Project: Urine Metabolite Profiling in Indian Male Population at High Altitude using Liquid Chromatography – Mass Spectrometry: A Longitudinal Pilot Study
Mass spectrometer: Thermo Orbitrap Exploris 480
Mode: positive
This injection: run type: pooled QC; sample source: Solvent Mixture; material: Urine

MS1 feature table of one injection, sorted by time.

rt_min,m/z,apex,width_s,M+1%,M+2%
6.06,204.069,5.4e6,5,-,-
6.06,107.049,3.3e6,6,-,-
6.06,432.151,2.7e6,7,-,-
6.06,363.228,2.5e6,10,-,-
6.06,159.102,2.3e6,8,-,-
6.08,380.182,1.4e7,5,21,-
6.08,390.140,1.1e7,10,18,-
6.08,352.161,9.3e6,7,19,-
6.08,197.081,7.2e6,7,-,-
6.08,147.081,5.9e6,5,-,-
6.08,350.087,5.8e6,5,-,-
6.08,179.070,5.3e6,7,-,-
6.08,461.108,4.5e6,5,-,-
6.08,231.123,4.2e6,4,-,-
6.08,297.091,4.1e6,5,-,-
6.08,182.129,2.9e6,4,-,-
6.08,213.112,2.6e6,5,-,-
6.10,247.100,1.6e7,4,16,30
6.10,380.156,1.2e7,5,18,-
6.10,230.073,1.1e7,4,-,-
6.10,222.113,5.4e6,5,-,-
6.10,232.070,3.7e6,4,-,-
6.10,368.153,3.6e6,4,-,-
6.10,304.212,3.4e6,5,-,-
6.10,221.081,3.3e6,6,-,-
6.10,193.086,3.1e6,6,-,-
6.10,187.097,2.4e6,6,-,-
6.11,534.312,1.7e7,5,22,-
6.11,334.092,1.2e7,6,18,-
6.11,102.128,7.6e6,85,-,-
6.11,157.122,3.8e6,5,-,-
6.11,373.150,3.6e6,5,-,-
6.11,179.082,3.2e6,5,-,-
6.13,518.224,1.7e7,4,-,-
6.13,245.150,1.3e7,5,-,-
6.13,277.118,5.8e6,4,-,-
6.13,279.170,4.3e6,4,-,-
6.13,395.157,3.4e6,4,-,-
6.13,277.165,3.2e6,5,-,-
6.13,308.186,2.8e6,4,-,-
6.13,173.117,2.6e6,6,-,-
6.13,574.171,2.5e6,4,-,-
6.13,204.123,2.4e6,6,-,-
6.14,464.249,1.1e7,7,20,-
6.14,431.192,7.1e6,6,20,-
6.14,255.159,5.5e6,7,15,-
6.14,366.176,5.1e6,7,-,-
6.14,264.160,5.0e6,4,-,-
6.14,507.237,3.1e6,3,27,-
6.14,469.206,2.3e6,16,-,-
6.16,202.086,9.7e6,5,-,-
6.16,424.218,9.2e6,6,20,-
6.16,242.139,6.0e6,7,-,-
6.16,556.239,5.0e6,5,36,-
6.16,406.171,4.9e6,5,-,-
6.16,569.271,4.2e6,4,-,-
6.16,328.176,3.0e6,5,-,-
6.16,414.195,2.4e6,5,-,-
6.18,280.166,1.4e7,5,15,-
6.18,378.119,1.3e7,5,19,-
6.18,302.196,5.9e6,11,15,-
6.18,325.128,5.5e6,5,-,-
6.18,343.139,4.7e6,8,21,-
6.18,314.160,4.0e6,6,-,-
6.18,419.167,3.3e6,6,-,-
6.18,313.176,3.2e6,4,-,-
6.18,169.086,3.1e6,9,-,-
6.18,401.181,2.9e6,7,-,-
6.18,396.185,2.3e6,6,-,-
6.19,176.070,2.1e7,4,-,-
6.19,232.191,1.2e7,4,-,-
6.19,361.150,9.8e6,4,-,-
6.19,374.200,8.0e6,5,24,-
6.19,474.198,6.0e6,5,45,-
6.19,183.102,5.6e6,8,-,-
6.19,383.132,3.6e6,6,-,-
6.19,356.189,3.3e6,5,-,-
6.19,462.143,3.0e6,4,-,-
6.19,423.198,2.9e6,8,-,-
6.19,336.157,2.8e6,5,-,-
6.19,663.320,2.7e6,4,-,-
6.21,361.140,7.1e6,4,-,-
6.21,548.292,5.8e6,4,-,-
6.21,487.218,5.1e6,5,-,-
6.21,181.122,3.1e6,7,-,-
6.21,346.132,2.6e6,10,-,-
6.23,130.065,1.8e7,3,11,-
6.23,429.212,1.1e7,5,25,-
6.23,374.085,1.1e7,5,-,-
6.23,411.202,8.7e6,5,-,-
6.23,325.165,6.6e6,4,-,-
6.23,465.162,6.3e6,5,-,-
6.23,266.175,5.6e6,4,-,-
6.23,397.161,4.8e6,5,-,-
6.23,561.229,4.8e6,4,-,-
6.23,344.243,4.2e6,3,-,-
6.23,177.091,3.1e6,7,-,-
6.23,311.185,3.1e6,4,-,-
6.23,399.165,2.3e6,15,-,-
6.24,193.097,1.3e7,5,-,-
6.24,412.135,1.1e7,5,19,-
6.24,227.128,8.7e6,6,-,-
6.24,252.123,6.0e6,5,-,-
6.24,218.081,4.2e6,4,-,-
6.24,376.179,3.1e6,6,-,-
6.24,372.112,2.9e6,4,-,-
6.24,174.113,2.8e6,4,-,-
6.24,390.059,2.8e6,5,-,-
6.24,292.158,2.7e6,4,-,-
6.24,336.148,2.6e6,4,-,-
6.26,130.050,2.0e7,7,-,-
6.26,578.338,1.2e7,5,29,-
6.26,392.156,1.1e7,7,-,-
6.26,433.237,1.1e7,5,18,-
6.26,303.155,6.0e6,5,-,-
6.26,177.127,5.8e6,5,-,-
6.26,480.187,5.1e6,4,-,-
6.26,373.150,4.9e6,4,-,-
6.26,371.170,3.7e6,5,-,-
6.26,159.117,3.3e6,11,-,-
6.26,325.176,2.9e6,7,-,-
6.26,270.170,2.8e6,12,-,-
6.27,386.218,1.8e7,5,-,-
6.27,281.105,1.3e7,5,-,-
6.27,129.066,8.6e6,6,-,-
6.27,239.139,8.1e6,5,-,-
6.27,147.076,6.6e6,5,-,-
6.27,466.265,5.7e6,7,-,-
6.27,390.249,5.6e6,4,-,-
6.27,212.128,4.1e6,8,-,-
6.27,111.080,3.7e6,4,-,-
6.27,295.106,3.5e6,6,-,-
6.27,137.060,3.5e6,6,-,-
6.27,101.071,3.3e6,5,-,-
6.27,744.271,3.0e6,4,-,-
6.27,302.208,2.9e6,5,-,-
6.27,253.180,2.8e6,6,-,-
6.27,305.111,2.3e6,4,-,-
6.29,370.209,1.3e7,5,-,-
6.29,360.213,8.9e6,5,-,-
6.29,290.142,6.5e6,4,-,-
6.29,1131.540,3.2e6,4,-,-
6.31,230.073,1.5e7,5,17,33
6.31,502.229,9.8e6,5,-,-
6.31,801.903,9.1e6,4,-,-
6.31,801.653,6.4e6,4,-,-
6.31,801.402,4.9e6,4,-,-
6.31,289.165,3.5e6,5,-,-
6.31,200.128,2.9e6,5,-,-
6.31,436.182,2.6e6,11,-,-
6.32,180.066,1.3e7,137,-,-
6.32,560.997,1.2e7,3,70,-
6.32,183.186,8.4e6,5,-,-
6.32,840.992,7.6e6,3,92,-
6.32,433.113,5.3e6,6,-,-
6.32,403.197,5.1e6,14,-,-
6.32,313.165,4.9e6,5,-,-
6.32,245.138,4.7e6,7,-,-
6.32,458.202,4.1e6,10,-,-
6.32,208.097,3.5e6,7,-,-
6.32,441.176,2.7e6,5,-,-
6.32,416.155,2.7e6,5,-,-
6.34,669.265,1.1e7,3,-,-
6.34,160.076,1.1e7,6,-,-
6.34,443.192,1.1e7,4,-,-
6.34,249.149,9.4e6,5,-,-
6.34,322.169,9.2e6,4,-,-
6.34,382.171,8.9e6,9,17,-
6.34,294.170,5.9e6,5,-,-
6.34,258.134,5.1e6,5,-,-
6.34,280.154,5.1e6,5,-,-
6.34,248.092,5.0e6,4,-,-
6.34,503.223,4.8e6,3,-,-
6.34,362.181,4.7e6,5,-,-
6.34,592.318,4.5e6,4,-,-
6.34,222.113,4.5e6,5,-,-
6.34,242.139,4.4e6,6,-,-
6.34,271.202,4.1e6,4,-,-
6.34,394.208,3.8e6,7,-,-
6.34,166.086,3.8e6,5,-,-
6.34,434.166,3.7e6,5,-,-
6.34,354.176,3.6e6,5,-,-
6.34,440.213,3.6e6,8,-,-
6.34,332.153,3.2e6,12,-,-
6.34,425.182,2.6e6,5,-,-
6.34,246.134,2.6e6,4,-,-
6.36,185.117,2.1e7,6,-,-
6.36,167.107,1.9e7,6,10,-
6.36,372.238,1.7e7,4,18,-
6.36,361.150,1.4e7,5,17,-
6.36,456.188,7.0e6,4,-,-
6.36,544.185,6.4e6,4,-,-
6.36,383.132,6.1e6,5,-,-
6.36,342.228,4.4e6,5,-,-
6.36,175.148,3.6e6,3,-,-
6.36,107.086,3.5e6,5,-,-
6.36,249.112,2.8e6,7,-,-
6.36,211.169,2.4e6,4,-,-
6.37,306.174,2.0e7,4,-,-
6.37,420.187,1.4e7,5,18,-
6.37,194.081,1.4e7,5,-,-
6.37,119.049,1.3e7,4,-,-
6.37,956.535,1.2e7,4,106,-
6.37,622.365,1.0e7,4,-,-
6.37,384.148,9.0e6,5,-,-
6.37,387.202,8.2e6,5,-,-
6.37,421.182,5.6e6,6,-,-
6.37,296.150,5.6e6,5,-,-
6.37,259.165,4.4e6,4,-,-
6.37,335.160,3.9e6,4,-,-
6.37,395.254,2.8e6,4,-,-
6.37,388.179,2.8e6,9,-,-
6.37,245.117,2.6e6,5,-,-
6.39,550.232,1.8e7,4,27,-
6.39,652.412,1.6e7,4,31,-
6.39,638.025,1.2e7,4,126,-
6.39,559.275,9.5e6,3,-,-
6.39,431.098,5.7e6,4,-,-
6.39,484.239,4.7e6,6,-,-
6.39,325.129,4.6e6,5,-,-
6.39,237.185,3.2e6,12,-,-
6.39,554.224,2.9e6,6,-,-
6.39,318.191,2.7e6,6,-,-
6.39,404.155,2.3e6,4,-,-
6.40,471.234,1.8e7,9,25,-
6.40,260.186,1.2e7,4,-,-
6.40,467.130,1.1e7,4,-,-
6.40,360.213,1.0e7,4,-,-
6.40,333.137,5.1e6,5,-,-
6.40,363.203,4.4e6,6,-,-
6.40,252.143,4.3e6,4,-,-
6.40,258.170,3.8e6,4,-,-
6.40,503.279,3.5e6,4,-,-
6.40,584.188,3.0e6,6,-,-
6.40,279.123,2.5e6,6,-,-
6.42,388.233,1.6e7,4,22,-
6.42,187.133,1.3e7,5,-,-
6.42,398.203,1.2e7,4,-,-
6.42,345.155,1.2e7,5,-,-
6.42,205.144,1.2e7,4,-,-
6.42,398.127,1.1e7,4,31,-
6.42,386.164,6.8e6,5,-,-
6.42,403.158,6.7e6,5,-,-
6.42,354.228,6.2e6,4,-,-
6.42,141.127,5.1e6,4,-,-
6.42,346.132,4.3e6,9,-,-
6.42,263.052,4.1e6,4,-,-
6.42,151.112,4.1e6,19,-,-
6.42,449.203,3.3e6,8,-,-
6.42,480.188,2.5e6,10,-,-
6.44,230.073,1.9e7,4,-,-
6.44,435.161,1.8e7,4,24,-
6.44,253.144,1.5e7,10,-,-
6.44,201.112,1.4e7,5,-,-
6.44,374.254,1.3e7,6,17,-
6.44,297.091,1.1e7,4,-,-
6.44,464.213,1.1e7,6,-,-
6.44,199.097,1.0e7,5,-,-
6.44,462.198,9.1e6,4,-,-
6.44,183.186,8.2e6,4,-,-
6.44,183.102,8.0e6,6,-,-
6.44,201.095,7.7e6,4,-,-
6.44,232.070,7.2e6,4,-,-
6.44,478.192,7.0e6,8,-,-
6.44,421.125,6.2e6,6,-,-
6.44,170.060,4.4e6,5,-,-
6.44,429.176,4.2e6,8,-,-
6.44,437.177,3.5e6,8,-,-
6.44,251.139,2.9e6,8,-,-
6.44,446.203,2.8e6,21,-,-
6.44,447.187,2.4e6,7,-,-
6.44,427.159,2.3e6,14,-,-
6.46,218.121,2.0e7,4,-,-
6.46,181.086,1.0e7,6,-,-
6.46,696.438,9.1e6,4,-,-
6.46,163.075,7.3e6,6,-,-
6.46,387.166,7.0e6,7,-,-
6.46,362.181,6.8e6,6,-,-
6.46,252.123,6.8e6,8,-,-
6.46,344.171,6.4e6,5,-,-
6.46,123.080,5.9e6,5,-,-
6.46,291.132,5.4e6,7,-,-
6.46,418.280,5.3e6,5,-,-
6.46,405.176,4.7e6,9,-,-
6.46,357.118,3.7e6,4,-,-
6.47,648.196,1.1e7,5,36,-
6.47,568.239,7.8e6,5,28,-
6.47,446.148,7.3e6,3,-,-
6.47,311.197,6.9e6,4,-,-
6.47,329.160,5.1e6,7,-,-
6.47,508.218,4.7e6,5,-,-
6.47,588.175,4.1e6,5,-,-
6.47,289.165,4.1e6,7,-,-
6.47,205.089,3.2e6,7,-,-
6.47,432.348,2.7e6,12,-,-
6.47,411.165,2.5e6,11,-,-
6.49,458.203,1.7e7,5,-,-
6.49,551.185,8.5e6,4,-,-
6.49,191.070,6.7e6,4,-,-
6.49,390.249,6.4e6,5,-,-
6.49,399.167,6.3e6,8,-,-
6.49,360.166,6.2e6,4,-,-
6.49,618.185,5.9e6,5,-,-
6.49,213.112,4.2e6,8,-,-
6.49,238.108,3.7e6,4,-,-
6.49,252.160,3.0e6,10,-,-
6.49,348.238,2.8e6,4,-,-
6.49,449.239,2.7e6,9,-,-
6.49,244.154,2.7e6,7,-,-
6.50,297.170,7.7e6,17,-,-
6.50,235.133,6.1e6,34,-,-
6.50,348.148,6.0e6,6,-,-
6.50,206.081,5.9e6,4,-,-
6.50,474.197,5.0e6,14,-,-
6.50,538.229,3.6e6,5,-,-
6.50,341.207,3.2e6,6,-,-
6.50,447.224,3.0e6,7,-,-
6.50,431.228,2.3e6,17,-,-
6.50,339.181,2.3e6,16,-,-
6.52,314.196,1.5e7,5,-,-
6.52,422.203,1.5e7,13,18,-
6.52,441.176,1.5e7,4,-,-
6.52,476.268,1.5e7,4,-,-
6.52,247.133,1.2e7,4,-,-
6.52,458.258,1.2e7,4,-,-
6.52,237.149,1.1e7,20,18,-
6.52,267.159,8.8e6,6,-,-
6.52,346.067,8.5e6,4,-,-
6.52,251.128,8.2e6,8,-,-
6.52,306.138,7.5e6,5,-,-
6.52,398.127,6.7e6,4,-,-
6.52,165.091,6.5e6,10,-,-
6.52,336.163,6.2e6,4,28,-
6.52,239.128,5.1e6,8,-,-
6.52,328.176,4.7e6,12,-,-
6.52,203.128,4.7e6,5,-,-
6.52,370.186,4.4e6,4,-,-
6.52,387.202,4.3e6,5,-,-
6.52,385.149,4.1e6,9,-,-
6.52,510.236,3.9e6,10,-,-
6.52,400.161,2.9e6,7,-,-
6.52,366.212,2.8e6,6,-,-
6.52,229.122,2.6e6,9,-,-
6.52,288.181,2.4e6,4,-,-
6.52,484.185,2.4e6,6,-,-
6.52,469.248,2.3e6,6,-,-
6.54,526.232,2.1e7,5,-,-
6.54,388.124,1.9e7,4,22,-
6.54,213.128,7.1e6,4,-,-
6.54,279.159,6.3e6,12,-,-
6.54,149.023,5.8e6,4,-,-
6.54,307.152,5.5e6,4,-,-
6.54,195.065,4.9e6,4,-,-
6.54,360.238,4.8e6,5,-,-
6.54,472.218,4.4e6,4,-,-
6.54,420.223,4.3e6,8,-,-
6.54,157.101,3.6e6,6,-,-
6.54,171.138,3.2e6,14,-,-
6.54,353.171,3.0e6,5,-,-
6.54,455.192,3.0e6,6,-,-
6.54,135.044,2.9e6,4,-,-
6.54,188.071,2.6e6,6,-,-
6.55,521.198,9.9e6,4,-,-
6.55,298.165,8.9e6,5,-,-
6.55,249.124,8.1e6,4,-,-
6.55,256.191,8.1e6,5,-,-
6.55,287.149,7.9e6,7,-,-
6.55,237.112,6.6e6,4,-,-
6.55,416.265,5.9e6,5,-,-
6.55,369.239,5.6e6,5,-,-
6.55,356.207,5.5e6,6,-,-
6.55,238.180,3.9e6,6,-,-
6.55,233.117,3.8e6,16,-,-
6.55,382.208,3.2e6,14,-,-
6.55,338.179,2.9e6,3,-,-
6.55,503.224,2.9e6,8,-,-
6.55,357.191,2.7e6,9,-,-
6.55,433.219,2.6e6,5,-,-
6.55,304.176,2.4e6,12,-,-
6.57,394.198,1.0e7,6,-,-
6.57,384.148,8.6e6,4,-,-
6.57,297.091,8.2e6,4,-,-
6.57,162.091,6.6e6,4,-,-
6.57,288.163,6.4e6,4,-,-
6.57,289.116,6.0e6,4,-,-
6.57,423.198,5.3e6,5,-,-
6.57,260.149,5.2e6,9,-,-
6.57,352.212,5.2e6,13,-,-
6.57,466.265,4.5e6,11,-,-
6.57,454.227,3.4e6,4,-,-
6.57,197.129,2.7e6,8,-,-
6.57,225.124,2.7e6,6,-,-
6.59,278.106,1.7e7,6,13,-
6.59,264.127,8.7e6,6,-,-
6.59,242.139,7.9e6,6,-,-
6.59,260.095,6.7e6,7,-,-
6.59,429.187,4.7e6,9,-,-
6.59,281.148,4.5e6,9,-,-
6.59,175.148,4.2e6,6,-,-
6.59,147.077,4.2e6,5,-,-
